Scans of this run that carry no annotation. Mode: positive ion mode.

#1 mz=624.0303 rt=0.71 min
m/z 267.941 | 23; 393.970 | 45; 395.966 | 30; 413.975 | 30; 415.972 | 21; 455.988 | 47; 457.983 | 20; 475.992 | 49; 477.989 | 64; 540.006 | 164; 541.004 | 25; 558.015 | 55; 622.029 | 999; 624.036 | 32.

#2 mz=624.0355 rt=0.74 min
m/z 269.935 | 22; 289.941 | 21; 331.951 | 28; 351.960 | 22; 393.969 | 43; 413.976 | 23; 415.971 | 30; 455.987 | 33; 457.982 | 21; 475.992 | 39; 477.988 | 55; 540.005 | 146; 558.016 | 52; 622.029 | 999.

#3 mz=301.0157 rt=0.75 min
m/z 107.063 | 48; 108.070 | 109; 185.083 | 285; 186.090 | 657; 187.092 | 137; 204.033 | 79; 219.044 | 110; 221.059 | 999; 222.061 | 140; 223.056 | 189.

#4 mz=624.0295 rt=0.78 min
m/z 331.954 | 28; 393.969 | 32; 413.972 | 25; 415.973 | 22; 455.990 | 24; 475.996 | 44; 477.988 | 57; 540.003 | 175; 541.008 | 25; 558.018 | 51; 622.029 | 999; 624.028 | 25.

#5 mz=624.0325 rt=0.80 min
m/z 331.957 | 28; 393.969 | 37; 413.977 | 21; 415.974 | 33; 455.984 | 41; 457.981 | 21; 475.993 | 39; 477.989 | 59; 540.005 | 125; 541.009 | 23; 558.017 | 89; 622.029 | 999; 624.027 | 30.

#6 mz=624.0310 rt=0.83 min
m/z 351.960 | 22; 393.970 | 33; 413.975 | 28; 415.972 | 27; 455.986 | 37; 475.992 | 42; 477.987 | 71; 540.005 | 181; 541.008 | 26; 558.017 | 41; 622.029 | 999; 624.030 | 27.

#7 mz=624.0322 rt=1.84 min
m/z 351.961 | 22; 393.967 | 47; 413.975 | 29; 455.986 | 50; 475.993 | 40; 477.987 | 56; 540.005 | 141; 541.010 | 22; 558.016 | 49; 622.029 | 999; 624.033 | 37.

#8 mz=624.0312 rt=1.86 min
m/z 331.953 | 28; 351.962 | 28; 393.972 | 36; 413.977 | 46; 415.972 | 49; 455.984 | 27; 475.993 | 44; 477.989 | 72; 540.005 | 140; 541.008 | 23; 558.016 | 51; 622.029 | 999; 624.030 | 24.

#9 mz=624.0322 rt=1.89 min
m/z 331.953 | 25; 351.961 | 24; 393.970 | 56; 413.978 | 27; 415.971 | 33; 455.989 | 33; 457.981 | 24; 475.993 | 33; 477.988 | 76; 540.005 | 146; 541.005 | 27; 558.016 | 46; 622.029 | 999; 624.037 | 31.

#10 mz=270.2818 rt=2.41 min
m/z 92.050 | 40; 108.045 | 402; 116.028 | 69; 156.012 | 999; 157.014 | 62; 177.973 | 21.

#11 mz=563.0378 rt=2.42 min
m/z 108.045 | 54; 156.012 | 250; 158.011 | 31; 271.032 | 238; 272.038 | 57; 273.027 | 47; 279.098 | 28; 293.015 | 999; 294.018 | 140; 295.013 | 60; 308.980 | 70; 309.981 | 24; 311.024 | 39; 326.987 | 98; 345.000 | 94; 346.004 | 29; 346.996 | 30; 363.013 | 102; 487.936 | 24.

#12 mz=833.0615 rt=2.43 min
m/z 108.045 | 26; 156.012 | 231; 157.015 | 24; 271.032 | 266; 272.035 | 34; 273.028 | 34; 293.015 | 999; 294.016 | 95; 295.012 | 62; 308.979 | 63; 311.025 | 22; 326.989 | 49; 345.000 | 61; 363.010 | 35; 579.003 | 94; 580.004 | 26; 581.003 | 30; 597.013 | 100; 598.014 | 28; 599.011 | 23.

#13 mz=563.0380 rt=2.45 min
m/z 108.045 | 58; 116.029 | 31; 156.012 | 351; 157.014 | 39; 177.973 | 33; 271.031 | 200; 272.002 | 29; 272.030 | 47; 279.094 | 25; 293.014 | 999; 294.016 | 112; 295.010 | 94; 308.979 | 74; 309.986 | 32; 310.972 | 36; 311.026 | 33; 326.990 | 74; 327.990 | 26; 345.001 | 93; 345.999 | 55; 363.011 | 68; 365.010 | 30.

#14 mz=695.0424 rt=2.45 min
m/z 108.046 | 115; 116.029 | 51; 156.012 | 999; 157.015 | 79; 158.010 | 57; 177.973 | 36; 271.032 | 862; 272.036 | 137; 273.031 | 66; 308.979 | 223; 309.983 | 30; 310.976 | 42; 311.974 | 27; 326.989 | 252; 345.000 | 303; 345.998 | 45; 346.998 | 96; 363.010 | 212; 364.011 | 38; 503.955 | 38; 521.970 | 30; 579.002 | 398; 580.004 | 138; 580.999 | 74; 597.012 | 357; 598.017 | 113; 599.009 | 101; 602.978 | 29.

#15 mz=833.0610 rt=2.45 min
m/z 108.045 | 23; 156.012 | 190; 157.014 | 21; 271.032 | 198; 272.034 | 29; 273.028 | 28; 293.015 | 999; 294.016 | 94; 295.010 | 63; 308.977 | 40; 311.023 | 22; 326.989 | 39; 345.000 | 38; 363.011 | 26; 579.002 | 74; 580.004 | 32; 581.002 | 21; 597.013 | 74; 598.011 | 21.

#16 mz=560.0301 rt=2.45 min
m/z 108.045 | 185; 116.029 | 68; 156.011 | 917; 157.014 | 49; 158.009 | 53; 235.981 | 71; 271.032 | 698; 272.034 | 127; 273.027 | 64; 293.013 | 999; 294.013 | 58; 308.978 | 298; 309.979 | 55; 310.976 | 108; 326.989 | 265; 327.991 | 83; 328.985 | 87; 345.000 | 338; 346.003 | 146; 346.997 | 58; 363.011 | 216; 364.014 | 60.

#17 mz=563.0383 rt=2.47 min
m/z 108.044 | 32; 156.012 | 192; 157.016 | 35; 158.012 | 27; 271.032 | 202; 272.037 | 54; 273.029 | 53; 293.013 | 999; 294.014 | 154; 295.009 | 109; 308.978 | 102; 309.981 | 28; 310.976 | 36; 311.027 | 27; 326.988 | 55; 344.999 | 106; 346.004 | 31; 363.010 | 32.

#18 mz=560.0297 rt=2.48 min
m/z 108.047 | 54; 156.011 | 284; 158.007 | 45; 271.033 | 286; 272.038 | 73; 293.014 | 999; 308.975 | 90; 326.992 | 83; 344.999 | 118; 363.010 | 70.

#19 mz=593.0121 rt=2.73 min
m/z 156.013 | 31; 285.019 | 24; 307.004 | 999; 308.005 | 132; 309.001 | 364; 310.001 | 50; 325.014 | 26.

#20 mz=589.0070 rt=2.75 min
m/z 108.043 | 42; 156.012 | 178; 157.013 | 40; 285.020 | 147; 286.026 | 35; 287.016 | 73; 307.003 | 999; 308.005 | 142; 308.999 | 120; 314.000 | 28; 322.965 | 84; 325.013 | 26; 340.978 | 56; 342.977 | 32; 358.989 | 121; 360.988 | 30; 376.998 | 45; 378.992 | 26.

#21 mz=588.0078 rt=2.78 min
m/z 108.044 | 49; 156.012 | 256; 285.018 | 129; 286.018 | 52; 287.016 | 62; 288.023 | 32; 301.071 | 28; 307.003 | 999; 308.004 | 33; 312.997 | 39; 322.967 | 132; 340.980 | 61; 358.989 | 177; 359.991 | 31; 376.998 | 57; 377.994 | 31; 378.995 | 28.

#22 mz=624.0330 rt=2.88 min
m/z 331.958 | 48; 351.961 | 29; 393.972 | 42; 413.977 | 35; 415.971 | 26; 455.987 | 32; 475.996 | 42; 477.988 | 90; 540.007 | 174; 541.010 | 20; 558.015 | 59; 622.029 | 999.

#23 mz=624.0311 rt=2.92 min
m/z 331.955 | 22; 351.961 | 26; 393.970 | 57; 413.978 | 38; 455.988 | 40; 457.982 | 24; 475.991 | 35; 477.989 | 67; 540.005 | 138; 558.014 | 50; 622.029 | 999.

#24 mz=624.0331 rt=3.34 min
m/z 125.994 | 21; 291.940 | 21; 393.969 | 32; 413.977 | 23; 455.991 | 36; 475.989 | 44; 477.989 | 56; 540.005 | 130; 541.005 | 28; 558.016 | 39; 622.028 | 999; 624.031 | 26.

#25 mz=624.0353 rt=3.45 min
m/z 156.011 | 83; 156.077 | 103; 218.022 | 27; 245.103 | 33; 311.082 | 999; 312.084 | 228; 313.079 | 70; 540.007 | 21; 622.029 | 174.

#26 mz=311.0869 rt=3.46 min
m/z 92.050 | 95; 108.046 | 479; 109.048 | 41; 127.051 | 76; 141.054 | 57; 154.062 | 179; 155.070 | 187; 156.013 | 947; 156.080 | 999; 157.015 | 83; 157.081 | 160; 158.009 | 29; 173.059 | 134; 218.024 | 436; 219.026 | 29; 230.081 | 121; 245.105 | 523; 246.107 | 59; 311.083 | 683.

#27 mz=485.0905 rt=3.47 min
m/z 108.045 | 89; 155.069 | 45; 156.012 | 208; 156.076 | 245; 157.085 | 69; 173.077 | 93; 218.022 | 87; 220.021 | 50; 245.103 | 176; 311.081 | 999; 312.084 | 198; 330.054 | 79; 349.028 | 302; 350.025 | 69; 351.022 | 64; 367.039 | 341; 368.039 | 89; 371.029 | 69; 385.049 | 726; 386.050 | 74.

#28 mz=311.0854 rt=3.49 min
m/z 92.050 | 45; 108.046 | 389; 109.048 | 24; 127.051 | 40; 141.054 | 37; 154.062 | 112; 155.069 | 100; 156.013 | 737; 156.079 | 999; 157.015 | 51; 157.080 | 100; 158.008 | 29; 173.059 | 83; 218.024 | 233; 230.081 | 68; 245.104 | 324; 246.106 | 35; 311.083 | 568.

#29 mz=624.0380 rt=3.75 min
m/z 289.940 | 22; 331.956 | 30; 353.959 | 20; 393.970 | 46; 413.974 | 25; 415.972 | 39; 455.989 | 41; 475.996 | 48; 477.988 | 53; 540.005 | 178; 558.018 | 64; 622.029 | 999; 624.034 | 37.

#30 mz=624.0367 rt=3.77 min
m/z 331.951 | 24; 351.963 | 25; 393.970 | 49; 413.976 | 26; 415.972 | 30; 455.986 | 27; 475.995 | 39; 477.989 | 38; 540.006 | 144; 541.010 | 28; 558.013 | 78; 622.029 | 999; 624.032 | 36.

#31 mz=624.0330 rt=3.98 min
m/z 289.944 | 27; 331.953 | 24; 353.956 | 20; 373.966 | 20; 393.971 | 53; 415.975 | 29; 455.986 | 25; 475.994 | 46; 477.987 | 56; 540.004 | 175; 558.017 | 68; 622.029 | 999.

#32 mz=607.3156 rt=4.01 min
m/z 105.071 | 22; 117.069 | 38; 191.086 | 25; 233.133 | 130; 234.136 | 39; 278.191 | 999; 279.194 | 250.

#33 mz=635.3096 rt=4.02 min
m/z 117.070 | 51; 233.133 | 210; 234.140 | 48; 278.191 | 999; 279.191 | 245; 312.122 | 340; 313.124 | 103; 314.134 | 50.

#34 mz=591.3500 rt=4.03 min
m/z 105.070 | 24; 117.071 | 22; 191.087 | 35; 233.133 | 149; 234.135 | 32; 278.191 | 999; 279.194 | 225.

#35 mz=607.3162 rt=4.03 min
m/z 105.070 | 32; 117.070 | 34; 133.086 | 59; 146.093 | 22; 177.111 | 58; 191.084 | 41; 233.134 | 109; 234.138 | 26; 278.191 | 999; 279.193 | 235.

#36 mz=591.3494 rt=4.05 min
m/z 117.069 | 32; 191.085 | 22; 233.133 | 152; 234.136 | 21; 278.191 | 999; 279.194 | 230; 280.197 | 26.

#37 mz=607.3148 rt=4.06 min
m/z 105.070 | 30; 117.069 | 25; 133.088 | 33; 144.076 | 31; 155.083 | 27; 191.088 | 24; 233.132 | 172; 234.137 | 25; 278.190 | 999; 279.194 | 261; 280.200 | 27.

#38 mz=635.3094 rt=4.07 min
m/z 102.066 | 47; 105.069 | 38; 117.070 | 45; 124.079 | 48; 133.086 | 124; 144.077 | 69; 146.095 | 48; 155.085 | 50; 177.115 | 41; 178.118 | 48; 191.085 | 81; 233.134 | 283; 234.135 | 54; 278.190 | 999; 279.192 | 342; 280.198 | 71; 312.121 | 378; 313.129 | 63.

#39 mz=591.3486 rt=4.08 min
m/z 191.083 | 43; 233.133 | 170; 234.134 | 30; 278.191 | 999; 279.195 | 192; 280.195 | 37.

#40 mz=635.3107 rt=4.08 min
m/z 102.072 | 46; 105.072 | 45; 124.080 | 62; 133.083 | 65; 146.094 | 42; 177.112 | 71; 191.085 | 70; 233.132 | 271; 278.191 | 999; 279.194 | 198; 312.122 | 344; 313.127 | 72.

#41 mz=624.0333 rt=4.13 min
m/z 291.940 | 20; 331.955 | 33; 393.970 | 33; 413.977 | 33; 415.977 | 42; 475.993 | 31; 477.989 | 73; 540.004 | 167; 558.016 | 39; 622.030 | 999; 624.037 | 27.

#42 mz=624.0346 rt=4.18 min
m/z 331.954 | 27; 351.962 | 23; 352.945 | 21; 393.970 | 49; 413.975 | 33; 415.973 | 40; 455.987 | 33; 475.991 | 42; 477.990 | 53; 540.005 | 158; 541.009 | 30; 558.018 | 76; 622.029 | 999.

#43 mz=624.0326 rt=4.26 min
m/z 329.956 | 23; 331.953 | 21; 393.970 | 69; 395.964 | 24; 413.978 | 32; 415.970 | 47; 455.987 | 55; 457.980 | 35; 475.993 | 55; 477.986 | 59; 540.004 | 170; 558.014 | 84; 622.030 | 999; 624.036 | 52.

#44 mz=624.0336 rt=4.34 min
m/z 331.956 | 35; 351.959 | 20; 393.968 | 21; 413.977 | 26; 415.972 | 23; 455.985 | 33; 475.991 | 50; 477.988 | 57; 540.006 | 133; 558.017 | 48; 622.029 | 999.

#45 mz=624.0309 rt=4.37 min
m/z 393.971 | 50; 413.978 | 27; 415.973 | 33; 455.987 | 22; 475.992 | 21; 477.988 | 55; 540.004 | 123; 541.013 | 23; 558.017 | 39; 622.029 | 999.

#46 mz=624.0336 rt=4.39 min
m/z 289.942 | 29; 331.958 | 30; 351.957 | 21; 393.971 | 51; 415.976 | 40; 455.989 | 38; 475.990 | 46; 477.989 | 75; 540.005 | 164; 541.014 | 27; 558.018 | 54; 622.029 | 999; 624.034 | 34.

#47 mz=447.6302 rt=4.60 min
m/z 268.096 | 435; 268.151 | 65; 269.101 | 77; 305.080 | 284; 306.085 | 78; 314.085 | 999; 315.086 | 91; 316.082 | 44; 319.093 | 45; 328.101 | 63; 342.059 | 56; 360.075 | 57.

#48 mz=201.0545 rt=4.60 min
m/z 173.557 | 354; 184.111 | 919; 189.547 | 999; 196.554 | 368.

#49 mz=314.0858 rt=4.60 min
m/z 184.113 | 74; 212.105 | 126; 213.110 | 41; 240.067 | 72; 240.105 | 36; 258.081 | 85; 268.097 | 999; 269.099 | 211; 270.103 | 46; 276.093 | 99; 280.064 | 70; 286.102 | 53; 294.101 | 41; 298.074 | 87; 299.076 | 38; 312.087 | 121; 314.085 | 50.

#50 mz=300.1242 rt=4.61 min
m/z 184.112 | 37; 212.107 | 129; 268.100 | 999; 269.100 | 539; 270.102 | 49; 286.107 | 50.

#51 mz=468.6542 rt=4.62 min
m/z 268.096 | 106; 319.096 | 718; 320.098 | 56; 328.102 | 999; 329.104 | 77; 330.098 | 23; 370.095 | 21; 388.105 | 23; 468.653 | 114.

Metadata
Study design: Soil samples, solvent and system blanks, and retention time standard mixes supporting a 3D LC-MS imaging study of tomato and pepper plants. The runs are support data with no treatment comparison.
Preparation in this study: Extraction in 2:2:1 ethyl acetate:methanol:water, resuspended in 9:1 methanol:water with glycocholic acid; Agilent 1290 UHPLC C18 Kinetex column, Maxis QTOF, positive ESI, data-dependent MS/MS.
Material: retention time standard mix
Run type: standard
Data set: 3D Nightshades Soils, Blanks, Standards
Keywords: Plants, Soil, Untargeted Metabolomics, Metabolomics
MassIVE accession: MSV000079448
